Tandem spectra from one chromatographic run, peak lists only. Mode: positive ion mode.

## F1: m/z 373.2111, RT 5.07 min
[mass=357.0573, height=100 / mass=355.3033, height=37 / mass=327.3050, height=12 / mass=285.0851, height=9 / mass=315.0788, height=9 / mass=341.1526, height=8 / mass=329.0771, height=8 / mass=256.9588, height=7 / mass=332.0854, height=6 / mass=317.0920, height=6 / mass=345.3691, height=6 / mass=313.0085, height=5 / mass=312.1801, height=5 / mass=283.3215, height=4 / mass=303.0463, height=3 / mass=261.0512, height=3 / mass=205.0428, height=3 / mass=247.2293, height=2]

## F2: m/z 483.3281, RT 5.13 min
[mass=465.1046, height=100 / mass=342.2502, height=42 / mass=425.2192, height=13 / mass=341.3300, height=3 / mass=466.3705, height=3]

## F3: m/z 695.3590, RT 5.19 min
[mass=627.3052, height=100 / mass=677.7285, height=15 / mass=325.1672, height=12 / mass=184.0916, height=5 / mass=677.0988, height=5 / mass=399.4156, height=3 / mass=559.9478, height=3 / mass=633.4064, height=3 / mass=474.3999, height=3 / mass=626.3138, height=2 / mass=592.6913, height=2 / mass=676.2224, height=2 / mass=392.7667, height=2 / mass=533.4117, height=2]

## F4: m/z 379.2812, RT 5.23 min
[mass=319.1455, height=100 / mass=320.1785, height=44 / mass=361.2037, height=33 / mass=323.1685, height=11 / mass=194.9096, height=10 / mass=333.2851, height=6 / mass=338.1740, height=6 / mass=164.8255, height=5 / mass=263.2133, height=5 / mass=229.1796, height=4 / mass=208.9945, height=4 / mass=370.3176, height=3 / mass=363.2219, height=3 / mass=200.9496, height=3 / mass=343.1281, height=3 / mass=197.0504, height=2 / mass=305.1343, height=2 / mass=351.8679, height=2]

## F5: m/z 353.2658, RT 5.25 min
[mass=335.2020, height=100 / mass=279.2779, height=40 / mass=312.0883, height=39 / mass=297.1926, height=38 / mass=336.3362, height=32 / mass=177.0831, height=18 / mass=95.1141, height=17 / mass=251.2004, height=15 / mass=227.1849, height=14 / mass=135.0769, height=12 / mass=109.0968, height=11 / mass=121.1359, height=9 / mass=325.2288, height=8 / mass=149.1379, height=8 / mass=322.1291, height=7 / mass=210.8686, height=6 / mass=129.0492, height=6 / mass=311.3169, height=6 / mass=137.0909, height=4 / mass=325.9091, height=3 / mass=151.1818, height=3 / mass=291.0909, height=3 / mass=282.2727, height=3 / mass=81.0909, height=3 / mass=319.2727, height=3 / mass=237.1818, height=3 / mass=295.1818, height=3]

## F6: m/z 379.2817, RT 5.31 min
[mass=319.2152, height=100 / mass=361.1661, height=90 / mass=320.1395, height=43 / mass=164.9256, height=15 / mass=208.9714, height=10 / mass=336.9001, height=10 / mass=333.1787, height=7 / mass=336.2681, height=6 / mass=189.0530, height=5 / mass=315.8647, height=4 / mass=137.0489, height=4 / mass=334.2191, height=4 / mass=187.2221, height=4 / mass=273.9554, height=4 / mass=329.3128, height=4 / mass=320.9507, height=4 / mass=169.0465, height=3 / mass=362.2286, height=3]

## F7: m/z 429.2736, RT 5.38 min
[mass=172.9441, height=100 / mass=340.9411, height=70 / mass=371.1784, height=24 / mass=114.8431, height=12 / mass=155.9190, height=12 / mass=132.0071, height=10 / mass=411.3051, height=3 / mass=309.2296, height=2]

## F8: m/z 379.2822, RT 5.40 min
[mass=361.1942, height=100 / mass=319.2907, height=82 / mass=321.1386, height=15 / mass=265.2437, height=14 / mass=320.1909, height=13 / mass=209.0901, height=13 / mass=329.3561, height=13 / mass=241.0044, height=11 / mass=362.3582, height=10 / mass=239.1861, height=10 / mass=311.0500, height=9 / mass=333.3242, height=9 / mass=363.2342, height=7 / mass=151.1385, height=5 / mass=279.9566, height=5 / mass=274.1382, height=5 / mass=275.2727, height=4 / mass=349.2727, height=4 / mass=155.1818, height=3 / mass=338.1818, height=3 / mass=261.0000, height=3 / mass=335.1818, height=3 / mass=179.0000, height=3 / mass=167.0000, height=3]

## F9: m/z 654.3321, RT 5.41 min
[mass=637.3096, height=100 / mass=547.2725, height=41 / mass=546.1954, height=27 / mass=636.3196, height=15 / mass=586.0981, height=6 / mass=596.2795, height=5 / mass=567.5380, height=4 / mass=480.2507, height=4 / mass=480.9633, height=3 / mass=635.5914, height=3 / mass=227.2232, height=3 / mass=309.3678, height=3 / mass=311.0469, height=3 / mass=560.4102, height=3 / mass=356.4004, height=3 / mass=487.3197, height=3 / mass=439.4964, height=3 / mass=465.3179, height=3 / mass=492.6775, height=3 / mass=246.2193, height=3 / mass=415.1375, height=3 / mass=607.8738, height=3 / mass=441.3224, height=3 / mass=595.0442, height=3 / mass=493.5033, height=2 / mass=473.8577, height=2 / mass=310.2350, height=2 / mass=570.5084, height=2 / mass=417.3207, height=2 / mass=412.1407, height=2 / mass=428.4952, height=2 / mass=369.9536, height=2 / mass=469.3190, height=2 / mass=595.7433, height=2 / mass=418.5014, height=2]

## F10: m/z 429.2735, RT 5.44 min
[mass=172.9448, height=100 / mass=340.9653, height=52 / mass=371.1668, height=26 / mass=114.8379, height=13 / mass=155.8892, height=12 / mass=131.8513, height=11 / mass=411.3047, height=2]

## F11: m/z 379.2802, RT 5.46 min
[mass=361.1898, height=100 / mass=319.2294, height=29 / mass=323.3255, height=21 / mass=320.2432, height=20 / mass=293.9959, height=20 / mass=333.8239, height=14 / mass=294.9145, height=13 / mass=193.0790, height=11 / mass=177.0905, height=11 / mass=179.2263, height=10 / mass=227.2211, height=9 / mass=95.0365, height=8 / mass=209.1413, height=8 / mass=187.0518, height=7 / mass=336.4037, height=7 / mass=346.4159, height=6 / mass=237.2269, height=6 / mass=212.9589, height=6 / mass=133.0909, height=4 / mass=321.1818, height=3 / mass=362.2727, height=3 / mass=189.0000, height=3 / mass=159.0000, height=3]

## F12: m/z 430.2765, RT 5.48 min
[mass=172.9112, height=100 / mass=341.9283, height=91 / mass=173.9048, height=48 / mass=311.3490, height=45 / mass=372.1586, height=36 / mass=341.0095, height=26 / mass=131.9967, height=13 / mass=155.9829, height=10 / mass=114.9566, height=10 / mass=412.0911, height=5 / mass=371.2953, height=5 / mass=359.8531, height=5 / mass=359.1748, height=5 / mass=156.9511, height=3 / mass=342.9853, height=2 / mass=116.0347, height=2]

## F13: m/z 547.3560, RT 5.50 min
[mass=488.3772, height=100 / mass=487.2697, height=19 / mass=479.1212, height=11 / mass=529.4048, height=7 / mass=511.4460, height=6 / mass=500.8233, height=5 / mass=489.3296, height=4 / mass=530.5641, height=3 / mass=337.2712, height=2]

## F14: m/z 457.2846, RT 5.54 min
[mass=399.0789, height=100 / mass=341.1045, height=37 / mass=172.8946, height=34 / mass=401.2265, height=10 / mass=389.1408, height=7 / mass=439.1771, height=6 / mass=114.9137, height=4 / mass=132.0786, height=3 / mass=327.2761, height=3 / mass=155.9816, height=3 / mass=397.1284, height=2 / mass=397.8421, height=2]

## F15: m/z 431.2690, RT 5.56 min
[mass=174.9317, height=100 / mass=373.1491, height=28 / mass=342.9240, height=27 / mass=157.9771, height=14 / mass=116.9504, height=11 / mass=133.9928, height=9 / mass=173.0038, height=8 / mass=311.2812, height=8 / mass=342.0249, height=6 / mass=340.9967, height=5 / mass=324.3410, height=5 / mass=312.1805, height=5 / mass=413.2234, height=4 / mass=363.0518, height=4 / mass=174.0205, height=3]

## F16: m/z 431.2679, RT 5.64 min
[mass=174.9179, height=100 / mass=342.9183, height=34 / mass=373.1166, height=26 / mass=117.0036, height=13 / mass=157.9792, height=12 / mass=311.3018, height=9 / mass=134.0298, height=8 / mass=173.0790, height=6 / mass=341.0236, height=6 / mass=341.9114, height=5 / mass=413.1689, height=5 / mass=324.3608, height=5 / mass=174.1292, height=4 / mass=301.2650, height=2 / mass=417.3000, height=2]

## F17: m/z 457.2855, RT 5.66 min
[mass=399.0270, height=100 / mass=341.0916, height=31 / mass=172.9528, height=28 / mass=401.3059, height=10 / mass=389.2228, height=7 / mass=439.3606, height=5 / mass=156.0605, height=4 / mass=115.0315, height=4 / mass=132.0294, height=2 / mass=327.1438, height=2]

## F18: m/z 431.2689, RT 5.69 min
[mass=174.9452, height=100 / mass=343.0572, height=38 / mass=373.1734, height=28 / mass=157.8689, height=16 / mass=116.9411, height=16 / mass=133.9481, height=10 / mass=341.0132, height=8 / mass=311.3778, height=8 / mass=341.9580, height=8 / mass=173.0431, height=7 / mass=413.3738, height=5 / mass=174.0261, height=4 / mass=360.7434, height=4 / mass=312.3143, height=3 / mass=301.1996, height=3 / mass=324.3456, height=3 / mass=363.0598, height=3 / mass=325.3106, height=2]

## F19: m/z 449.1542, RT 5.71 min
[mass=235.9821, height=100 / mass=239.1137, height=14 / mass=431.1264, height=10 / mass=403.1059, height=5 / mass=133.1222, height=4 / mass=430.4574, height=3 / mass=343.2177, height=2 / mass=337.3433, height=2 / mass=432.4586, height=2 / mass=433.0847, height=2]

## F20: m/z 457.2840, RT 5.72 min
[mass=399.0657, height=100 / mass=341.1007, height=43 / mass=173.0455, height=26 / mass=401.2411, height=14 / mass=155.9628, height=8 / mass=132.0385, height=4 / mass=389.1898, height=4 / mass=398.2262, height=4 / mass=327.2833, height=3 / mass=114.9917, height=3 / mass=175.0370, height=3]

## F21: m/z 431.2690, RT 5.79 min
[mass=174.9229, height=100 / mass=342.9399, height=28 / mass=373.1367, height=27 / mass=116.8548, height=15 / mass=157.9848, height=11 / mass=133.9823, height=9 / mass=311.2524, height=8 / mass=342.0098, height=6 / mass=174.0528, height=4 / mass=173.0394, height=4 / mass=360.9442, height=3 / mass=413.3593, height=3 / mass=301.2337, height=3 / mass=324.3287, height=3 / mass=341.0613, height=2 / mass=312.3779, height=2]

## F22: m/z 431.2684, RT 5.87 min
[mass=174.9337, height=100 / mass=342.9117, height=38 / mass=373.2440, height=25 / mass=116.9631, height=13 / mass=311.2541, height=9 / mass=157.9559, height=9 / mass=133.8926, height=8 / mass=173.0384, height=6 / mass=340.9732, height=6 / mass=173.9921, height=5 / mass=341.9652, height=4 / mass=301.2085, height=4 / mass=413.2972, height=3 / mass=324.3770, height=3]

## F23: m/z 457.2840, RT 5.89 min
[mass=399.0581, height=100 / mass=341.1045, height=37 / mass=172.9303, height=30 / mass=401.2785, height=11 / mass=114.9739, height=5 / mass=131.9318, height=3 / mass=327.3444, height=3 / mass=155.9854, height=3 / mass=439.3828, height=2 / mass=340.2136, height=2 / mass=389.1358, height=2]

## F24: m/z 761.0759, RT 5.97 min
[mass=693.4406, height=100 / mass=184.0313, height=82 / mass=742.7013, height=69 / mass=716.1957, height=36 / mass=702.1808, height=28 / mass=280.9283, height=25 / mass=598.0095, height=23 / mass=282.0802, height=22 / mass=597.2211, height=20 / mass=505.0974, height=19 / mass=614.6760, height=15 / mass=633.1425, height=14 / mass=500.5958, height=13 / mass=701.5067, height=12 / mass=557.2239, height=12 / mass=520.3288, height=12 / mass=455.3269, height=11 / mass=591.4102, height=11 / mass=429.8619, height=9 / mass=327.0493, height=9 / mass=599.6364, height=6 / mass=673.3636, height=5 / mass=700.2728, height=5 / mass=686.4546, height=5 / mass=284.1818, height=5 / mass=227.2727, height=4 / mass=624.1818, height=4]

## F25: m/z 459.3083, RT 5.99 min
[mass=401.0926, height=100 / mass=174.9252, height=55 / mass=343.1523, height=38 / mass=133.9277, height=8 / mass=403.2036, height=8 / mass=158.0333, height=7 / mass=309.2942, height=6 / mass=441.2299, height=4 / mass=400.2352, height=4 / mass=390.8265, height=4 / mass=342.1331, height=4 / mass=116.9148, height=3 / mass=442.3038, height=2 / mass=192.9140, height=2 / mass=420.9138, height=2]

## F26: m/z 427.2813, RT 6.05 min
[mass=268.9351, height=100 / mass=128.9342, height=41 / mass=409.3363, height=37 / mass=339.1531, height=36 / mass=337.1735, height=33 / mass=315.2265, height=30 / mass=324.2906, height=23 / mass=287.1176, height=23 / mass=383.2040, height=21 / mass=171.0366, height=19 / mass=179.0776, height=15 / mass=110.9602, height=14 / mass=184.9813, height=13 / mass=369.0027, height=11 / mass=343.0444, height=10 / mass=380.9449, height=10 / mass=297.1877, height=9 / mass=418.8012, height=9 / mass=340.3882, height=7 / mass=341.8130, height=6 / mass=226.9570, height=6 / mass=360.0091, height=6 / mass=313.1038, height=5 / mass=237.0088, height=5 / mass=391.2659, height=4 / mass=335.1898, height=4 / mass=251.0873, height=4 / mass=100.9963, height=4 / mass=327.1859, height=4 / mass=417.7812, height=4 / mass=198.9476, height=4 / mass=261.1392, height=4 / mass=307.6687, height=3 / mass=311.1427, height=3 / mass=301.1374, height=3 / mass=239.1360, height=2]

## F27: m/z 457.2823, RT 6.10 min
[mass=399.0799, height=100 / mass=172.9554, height=55 / mass=341.0674, height=28 / mass=401.1512, height=22 / mass=156.0198, height=7 / mass=114.9591, height=7 / mass=131.9202, height=7 / mass=438.9899, height=3 / mass=327.2379, height=2 / mass=175.0660, height=2 / mass=389.2090, height=2]

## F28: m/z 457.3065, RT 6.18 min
[mass=172.8985, height=100 / mass=399.0958, height=63 / mass=401.1358, height=24 / mass=341.1871, height=19 / mass=155.9854, height=14 / mass=114.8900, height=13 / mass=131.9283, height=13 / mass=439.0664, height=4 / mass=389.0460, height=3]

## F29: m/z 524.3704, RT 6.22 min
[mass=506.3184, height=100 / mass=184.1208, height=27 / mass=507.1168, height=13]

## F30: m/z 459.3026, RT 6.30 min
[mass=174.9410, height=100 / mass=401.2134, height=45 / mass=133.9587, height=18 / mass=116.8437, height=17 / mass=157.9630, height=14 / mass=441.3334, height=10 / mass=391.1438, height=5 / mass=172.9915, height=5 / mass=329.2763, height=4 / mass=403.3127, height=4 / mass=412.9397, height=3 / mass=173.9971, height=3 / mass=374.1000, height=3 / mass=177.1610, height=2]

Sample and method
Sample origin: Mus musculus
Mass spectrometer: LTQ-FT Thermo Scientific
Method: TG positive mode LC-MS, LTQ ion trap
Treatment: fasted, normal chow diet
Material: hepatocyte lipid droplets
Genotype: wild type
Title: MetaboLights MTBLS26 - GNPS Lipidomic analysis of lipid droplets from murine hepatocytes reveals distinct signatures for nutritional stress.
